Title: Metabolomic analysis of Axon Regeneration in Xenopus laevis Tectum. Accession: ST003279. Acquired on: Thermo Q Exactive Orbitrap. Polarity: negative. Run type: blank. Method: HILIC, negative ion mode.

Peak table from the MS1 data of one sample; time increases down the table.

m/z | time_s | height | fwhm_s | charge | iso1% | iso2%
199.8046 | 849 | 4.1e5 | 9 | 1 | 2 | 21
82.9529 | 849 | 1.3e5 | 7 | - | - | -
80.9736 | 849 | 9.7e4 | 5 | - | - | -
256.0497 | 849 | 8.6e4 | 9 | - | - | -
105.0182 | 849 | 7.0e4 | 7 | 1 | 3 | -
210.0614 | 849 | 6.9e4 | 9 | - | - | -
162.8383 | 849 | 5.8e4 | 7 | - | - | -
255.8223 | 849 | 5.2e4 | 7 | - | - | -
257.8194 | 849 | 5.0e4 | 7 | - | - | -
218.0933 | 849 | 4.9e4 | 9 | 1 | 11 | -
84.9500 | 849 | 4.2e4 | 7 | - | - | -
82.9707 | 849 | 3.5e4 | 5 | - | - | -
221.8522 | 849 | 2.8e4 | 7 | - | - | -
219.8551 | 849 | 2.7e4 | 7 | - | - | -
180.9725 | 849 | 2.6e4 | 7 | - | - | -
258.0467 | 849 | 2.5e4 | 9 | 1 | 10 | -
205.8393 | 849 | 2.5e4 | 7 | - | - | -
207.8364 | 849 | 2.3e4 | 7 | - | - | -
160.8412 | 851 | 5.5e4 | 7 | - | - | -
91.0025 | 854 | 1.3e5 | 7 | - | - | -
82.9529 | 859 | 1.1e5 | 10 | - | - | -
105.0182 | 859 | 4.1e4 | 6 | - | - | -
84.9499 | 859 | 3.4e4 | 10 | - | - | -
210.0614 | 864 | 4.3e4 | 13 | - | - | -
134.8650 | 864 | 2.6e4 | 13 | - | - | -
82.9529 | 868 | 1.5e5 | 6 | - | - | -
80.9736 | 868 | 1.1e5 | 16 | - | - | -
105.0182 | 868 | 4.9e4 | 7 | - | - | -
82.9707 | 868 | 4.3e4 | 8 | - | - | -
91.0024 | 871 | 3.4e5 | 6 | 1 | 6 | 3
80.9736 | 871 | 5.2e4 | 6 | - | - | -
82.9529 | 877 | 4.1e4 | 16 | - | - | -
134.8938 | 877 | 3.9e4 | 10 | - | - | -
80.9736 | 884 | 1.2e5 | 5 | - | - | -
82.9707 | 884 | 5.0e4 | 7 | - | - | -
210.0614 | 884 | 4.2e4 | 18 | - | - | -
91.0024 | 885 | 2.5e5 | 5 | 1 | 8 | 3
91.0024 | 894 | 1.8e6 | 14 | 1 | 2 | 1
112.9845 | 894 | 2.8e5 | 9 | - | - | -
82.9529 | 894 | 2.5e5 | 7 | - | - | -
80.9736 | 894 | 1.9e5 | 7 | - | - | -
105.0182 | 894 | 1.1e5 | 7 | 1 | 3 | -
84.9499 | 894 | 8.4e4 | 7 | - | - | -
134.8937 | 894 | 7.1e4 | 22 | - | - | -
82.9707 | 894 | 7.1e4 | 7 | - | - | -
210.0614 | 894 | 7.1e4 | 9 | - | - | -
134.8639 | 894 | 3.6e4 | 7 | - | - | -
92.9268 | 894 | 3.4e4 | 7 | - | - | -
193.8151 | 894 | 3.1e4 | 16 | - | - | -
102.9557 | 894 | 2.5e4 | 7 | - | - | -
136.8907 | 894 | 2.3e4 | 14 | - | - | -
94.9239 | 894 | 2.3e4 | 7 | - | - | -
91.0024 | 898 | 2.9e5 | 15 | 1 | 14 | 4
